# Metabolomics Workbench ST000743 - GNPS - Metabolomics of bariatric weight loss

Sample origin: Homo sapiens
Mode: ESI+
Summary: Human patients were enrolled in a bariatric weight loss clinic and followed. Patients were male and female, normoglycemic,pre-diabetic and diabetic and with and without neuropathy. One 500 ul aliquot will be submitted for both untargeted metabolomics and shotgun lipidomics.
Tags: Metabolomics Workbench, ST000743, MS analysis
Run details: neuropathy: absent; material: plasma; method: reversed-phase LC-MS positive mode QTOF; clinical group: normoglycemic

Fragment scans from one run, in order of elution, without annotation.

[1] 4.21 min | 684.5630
++++ [above 70% of base peak]: 684.5620
++ [10-30%]: 667.5340
+ [below 10%]: 59.0620; 89.0611; 133.0864; 177.1105; 219.1747; 301.1511; 341.3367; 369.3549; 415.2563; 602.4289; 616.1844; 623.5202; 638.1600; 643.2935; 667.3658

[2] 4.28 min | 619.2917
++++ [above 70% of base peak]: 619.2944
++ [10-30%]: 589.2878
+ [below 10%]: 117.0097; 339.2490; 361.1573; 417.2216; 452.3571; 473.2809; 507.1796; 533.2095; 533.2383; 546.1716; 563.2329; 575.2476; 601.1969

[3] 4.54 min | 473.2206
++++ [above 70% of base peak]: 417.1580
+++ [30-70%]: 473.2206
++ [10-30%]: 147.0201; 361.0961
+ [below 10%]: 147.1163; 165.0303; 210.9907; 229.0020; 305.0337

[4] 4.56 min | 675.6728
++++ [above 70% of base peak]: 184.0726
+++ [30-70%]: 616.1736
++ [10-30%]: 185.0760; 186.0770; 338.3421
+ [below 10%]: 615.1838

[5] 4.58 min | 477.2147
++++ [above 70% of base peak]: 417.1593
+++ [30-70%]: 335.1772; 361.0965
++ [10-30%]: 215.1428; 223.0513; 271.2051; 279.1142; 305.0342
+ [below 10%]: 243.1758; 477.2174

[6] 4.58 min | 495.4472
++++ [above 70% of base peak]: 413.2668
++ [10-30%]: 477.2301
+ [below 10%]: 439.1242

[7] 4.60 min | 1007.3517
++++ [above 70% of base peak]: 1007.3591
++ [10-30%]: 895.2314; 951.2971
+ [below 10%]: 479.0796; 616.1660; 617.1797

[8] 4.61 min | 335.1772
++++ [above 70% of base peak]: 335.1787
++ [10-30%]: 271.2121; 279.1141
+ [below 10%]: 59.0703; 71.0889; 88.1109; 149.0215; 159.0776; 186.1400; 193.0457; 205.0811; 213.1591; 215.1378; 215.1472; 223.0551; 225.0604; 243.1826; 256.9564; 256.9817; 277.1313; 281.1289; 291.1204; 305.1630

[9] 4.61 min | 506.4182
++++ [above 70% of base peak]: 506.4123
+++ [30-70%]: 88.1132; 377.0922
++ [10-30%]: 321.0274; 433.1646; 489.2144; 489.3119
+ [below 10%]: 116.1469; 147.0203; 321.1379; 377.1885; 446.3717; 453.2100; 489.1891; 489.2387; 504.7999

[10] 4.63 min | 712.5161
++++ [above 70% of base peak]: 712.5123
+++ [30-70%]: 644.2806
++ [10-30%]: 88.1127; 184.0777; 621.3017; 621.3328; 643.2822; 643.3030; 694.3472
+ [below 10%]: 74.0587; 89.1117; 89.1192; 90.0692; 90.1154; 523.4778; 567.2592; 621.2761; 634.1530; 652.1155; 652.1442; 652.2435; 653.4209; 668.3133; 668.4165; 694.3688

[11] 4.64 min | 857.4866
++++ [above 70% of base peak]: 857.4779
+++ [30-70%]: 797.4282
++ [10-30%]: 361.0915
+ [below 10%]: 219.1731; 237.1167; 275.0877; 318.0799; 579.2409; 622.2985; 643.2786; 643.3119; 659.2516; 854.8370

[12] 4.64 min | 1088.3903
++++ [above 70% of base peak]: 616.1780; 1088.3765
++ [10-30%]: 467.9336; 616.1511; 616.2050; 621.3095
+ [below 10%]: 468.2649; 621.3218; 643.3168; 644.2944

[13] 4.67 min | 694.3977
++++ [above 70% of base peak]: 694.3981
++ [10-30%]: 74.0983; 579.5319
+ [below 10%]: 621.3083; 692.1842

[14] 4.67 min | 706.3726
++++ [above 70% of base peak]: 706.3790
++ [10-30%]: 86.0723
+ [below 10%]: 86.0974; 184.0720; 225.0616; 269.0003; 343.0110; 357.0670; 358.0675; 359.0756; 373.0891; 373.1092; 374.1041; 375.0967; 430.1046; 431.1040; 432.0970; 433.0820; 446.1351; 447.1154; 447.1292; 448.1304; 449.1177; 621.2932; 621.3171; 621.3376; 622.3096; 623.3487; 644.2899; 645.2845; 646.3041; 646.3351; 647.5126; 689.4885

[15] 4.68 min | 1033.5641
++++ [above 70% of base peak]: 643.2908; 1033.5679
+++ [30-70%]: 413.2656

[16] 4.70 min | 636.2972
++++ [above 70% of base peak]: 621.3102
+++ [30-70%]: 619.4443
++ [10-30%]: 526.4705; 565.2555; 619.3043; 636.3066
+ [below 10%]: 619.2036; 619.2774; 619.3793

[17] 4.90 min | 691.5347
++++ [above 70% of base peak]: 413.2658
+++ [30-70%]: 301.1409; 691.5352
++ [10-30%]: 184.0737

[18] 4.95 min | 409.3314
++++ [above 70% of base peak]: 149.0237; 392.2862; 409.3325
+++ [30-70%]: 150.0254
++ [10-30%]: 165.0911; 167.0328; 168.0364; 280.1608; 391.3207
+ [below 10%]: 57.0712; 71.0866; 113.1323; 151.0784; 177.0932; 191.1140; 205.1215; 233.1498; 262.1517; 391.2799

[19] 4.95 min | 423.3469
++++ [above 70% of base peak]: 165.0885; 373.3119; 391.3172
+++ [30-70%]: 145.1040; 151.0759; 177.0888; 181.0829; 191.1030; 205.1227; 243.1774; 247.1725; 251.1629; 265.1799; 275.2055; 293.2141; 307.2296; 321.2462; 335.2520; 355.2912; 405.3649
++ [10-30%]: 57.0725; 71.0922; 85.1032; 149.0588; 169.0851; 173.0995; 177.1003; 195.0964; 214.9909; 229.1613; 233.1608; 237.1476; 321.2310; 349.2899; 387.3192; 405.3466

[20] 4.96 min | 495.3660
++++ [above 70% of base peak]: 413.2673
+++ [30-70%]: 419.3525
++ [10-30%]: 477.2214; 495.3672
+ [below 10%]: 59.0645; 125.0596; 153.0533; 307.2209; 375.3345; 381.3426; 413.2946; 435.2964; 435.3428; 477.4326

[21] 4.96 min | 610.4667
++++ [above 70% of base peak]: 431.3894
+++ [30-70%]: 165.0899
++ [10-30%]: 550.3165; 592.4666
+ [below 10%]: 180.0871; 281.0526; 575.4916; 593.4444

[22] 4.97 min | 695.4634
++++ [above 70% of base peak]: 580.5467
+ [below 10%]: 74.0944

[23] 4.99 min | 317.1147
++++ [above 70% of base peak]: 317.1137
++ [10-30%]: 256.9645
+ [below 10%]: 128.9498; 156.0617; 210.9840; 255.0547; 257.9640

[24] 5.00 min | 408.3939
++++ [above 70% of base peak]: 149.0227
+++ [30-70%]: 391.2853
++ [10-30%]: 167.0328; 279.1584
+ [below 10%]: 261.1452

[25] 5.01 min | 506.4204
++++ [above 70% of base peak]: 506.4208
+++ [30-70%]: 88.1121
++ [10-30%]: 433.2306
+ [below 10%]: 59.0609; 115.0855; 239.1184; 377.0746; 448.4060; 488.3035; 489.3145

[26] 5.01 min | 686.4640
++++ [above 70% of base peak]: 391.2836
+++ [30-70%]: 149.0226; 279.1583
++ [10-30%]: 686.4719
+ [below 10%]: 167.0346; 205.0874; 261.1393; 645.2973

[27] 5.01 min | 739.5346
++++ [above 70% of base peak]: 739.5289
++ [10-30%]: 556.4644; 680.4604
+ [below 10%]: 184.0695; 722.4654

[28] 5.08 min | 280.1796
++++ [above 70% of base peak]: 149.0231; 150.0267
++ [10-30%]: 206.0894
+ [below 10%]: 121.0284; 205.0861

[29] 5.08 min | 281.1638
++++ [above 70% of base peak]: 150.0264; 151.0286
+++ [30-70%]: 149.0234; 281.1633
++ [10-30%]: 207.0901
+ [below 10%]: 121.0280; 205.0874; 206.0917

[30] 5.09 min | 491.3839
++++ [above 70% of base peak]: 491.3846
++ [10-30%]: 59.0636
+ [below 10%]: 100.1123; 101.1100; 357.2982; 473.4159
